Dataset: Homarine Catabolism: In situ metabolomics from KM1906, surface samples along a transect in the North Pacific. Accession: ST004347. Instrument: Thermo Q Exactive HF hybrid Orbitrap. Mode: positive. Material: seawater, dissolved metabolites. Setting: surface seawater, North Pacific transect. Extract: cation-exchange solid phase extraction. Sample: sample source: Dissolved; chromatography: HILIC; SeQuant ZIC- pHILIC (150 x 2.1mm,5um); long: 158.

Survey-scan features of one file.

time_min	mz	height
8.51	234.134	1.7e4
8.52	216.096	3.8e4
8.52	304.248	1.9e4
8.52	295.080	1.8e4
8.52	179.064	1.8e4
8.52	144.065	1.6e4
8.54	173.092	2.2e4
8.54	116.053	1.7e4
8.54	164.092	1.5e4
8.54	133.105	1.5e4
8.55	136.039	5.1e4
8.55	108.045	4.1e4
8.55	236.149	3.9e4
8.55	157.097	2.2e4
8.55	169.061	2.2e4
8.55	286.117	1.9e4
8.55	156.038	1.9e4
8.55	84.081	1.5e4
8.57	161.096	5.2e4
8.57	218.063	3.6e4
8.59	292.060	5.7e4
8.59	217.118	2.0e4
8.59	352.909	2.0e4
8.59	188.128	1.8e4
8.60	165.058	4.2e4
8.60	230.065	1.7e4
8.60	231.052	1.6e4
8.62	154.061	2.1e4
8.63	98.091	2.2e4
8.63	200.968	2.0e4
8.63	129.102	1.9e4
8.63	274.012	1.6e4
8.65	141.038	6.6e4
8.65	188.071	5.2e4
8.65	134.071	3.1e4
8.65	266.100	1.7e4
8.66	160.097	1.2e5
8.66	140.054	3.5e4
8.66	189.114	3.4e4
8.66	205.061	2.7e4
8.66	79.125	2.7e4
8.66	180.102	2.5e4
8.66	257.056	2.4e4
8.66	81.135	1.9e4
8.66	176.032	1.7e4
8.68	313.996	3.8e4
8.68	177.066	1.8e4
8.68	174.055	1.5e4
8.71	125.130	8.2e4
8.71	179.045	5.8e4
8.71	170.101	4.2e4
8.71	137.984	2.3e4
8.71	73.085	2.2e4
8.71	198.149	2.0e4
8.71	144.077	1.7e4
8.71	204.114	1.6e4
8.72	357.880	1.8e4
8.74	335.978	3.2e4
8.74	168.946	2.7e4
8.74	356.280	1.8e4
8.74	445.165	1.8e4
8.74	293.064	1.8e4
8.74	165.074	1.7e4
8.74	156.077	1.7e4
8.77	265.177	9.2e4
8.77	115.051	5.8e4
8.77	143.082	2.4e4
8.77	338.870	2.3e4
8.77	438.829	1.8e4
8.79	322.910	2.7e4
8.79	378.863	2.4e4
8.79	295.071	2.3e4
8.79	125.082	2.0e4
8.79	384.359	2.0e4
8.79	288.290	2.0e4
8.79	164.971	1.5e4
8.80	218.936	6.2e4
8.80	250.051	5.8e4
8.80	416.847	2.4e4
8.80	396.395	2.1e4
8.80	279.903	2.1e4
8.80	402.885	2.0e4
8.80	243.207	1.9e4
8.80	166.975	1.7e4
8.82	278.903	1.2e5
8.82	356.881	6.1e4
8.82	144.928	3.7e4
8.82	170.045	2.3e4
8.82	231.040	1.8e4
8.82	115.087	1.7e4
8.82	289.248	1.6e4
8.82	157.170	1.5e4
8.84	229.082	3.6e4
8.84	240.918	3.0e4
8.84	308.055	2.9e4
8.84	395.920	1.8e4
8.85	180.984	1.0e5
8.85	194.103	3.3e4
8.85	234.918	2.3e4
8.85	224.992	1.7e4
8.87	206.140	3.6e4
8.87	95.019	2.1e4
8.87	129.077	1.7e4
8.89	201.074	2.1e4
8.89	78.956	1.7e4
8.89	436.343	1.7e4
8.89	139.112	1.5e4
8.90	111.081	2.1e4
8.90	211.108	1.8e4
8.90	205.947	1.6e4
8.90	293.056	1.6e4
8.90	188.027	1.6e4
8.92	183.965	1.3e5
8.92	140.034	9.4e4
8.92	396.916	6.9e4
8.92	395.053	1.8e4
8.92	266.101	1.7e4
8.92	294.972	1.5e4
8.93	102.128	1.3e5
8.93	224.128	4.9e4
8.95	155.082	8.6e4
8.95	268.061	6.3e4
8.95	151.097	1.7e4
8.96	178.107	3.8e4
8.96	300.885	3.6e4
8.96	135.017	3.2e4
8.96	456.883	2.1e4
8.98	235.042	4.6e4
8.98	310.071	3.0e4
8.98	130.123	1.9e4
8.99	172.072	1.6e4
9.01	107.061	2.1e4
9.01	122.072	2.1e4
9.01	241.050	1.9e4
9.03	100.040	8.4e4
9.03	213.060	6.7e4
9.03	118.050	4.7e4
9.03	186.197	1.9e4
9.03	352.909	1.9e4
9.03	196.081	1.7e4
9.04	256.118	2.4e4
9.04	189.066	1.8e4
9.04	141.983	1.6e4
9.06	195.000	2.7e4
9.06	276.895	2.5e4
9.06	186.185	2.1e4
9.09	140.959	5.7e4
9.09	191.045	3.9e4
9.09	114.038	2.3e4
9.10	218.045	5.8e4
9.10	418.153	4.0e4
9.10	289.176	2.1e4
9.10	120.056	2.1e4
9.12	168.066	5.2e4
9.12	150.055	2.2e4
9.12	456.884	2.1e4
9.12	252.144	2.1e4
9.12	191.053	1.8e4
9.12	156.040	1.7e4
9.12	285.200	1.7e4
9.12	258.818	1.6e4
9.12	85.051	1.6e4
9.12	227.284	1.5e4
9.14	294.033	4.4e4
9.14	124.112	2.7e4
9.14	202.022	2.4e4
9.14	107.050	1.9e4
9.14	117.103	1.6e4
9.14	198.128	1.5e4
9.15	76.103	7.6e4
9.15	409.950	2.5e4
9.15	202.144	2.1e4
9.15	224.092	1.6e4
9.15	154.086	1.5e4
9.17	148.035	4.7e4
9.17	120.096	3.7e4
9.18	373.095	6.7e4
9.18	294.076	5.6e4
9.18	124.039	4.9e4
9.18	120.102	2.8e4
9.18	75.097	2.1e4
9.18	78.113	2.1e4
9.18	145.097	2.0e4
9.18	104.024	1.8e4
9.18	311.066	1.6e4
9.20	152.071	6.2e4
9.20	172.039	4.2e4
9.20	180.040	3.8e4
9.20	256.821	2.9e4
9.20	205.061	2.5e4
9.20	202.108	2.4e4
9.20	167.079	2.2e4
9.20	142.080	2.2e4
9.20	206.056	1.7e4
9.20	209.987	1.7e4
9.20	122.060	1.7e4
9.21	270.040	7.1e4
9.21	258.040	6.2e4
9.21	257.153	6.1e4
9.21	153.066	3.0e4
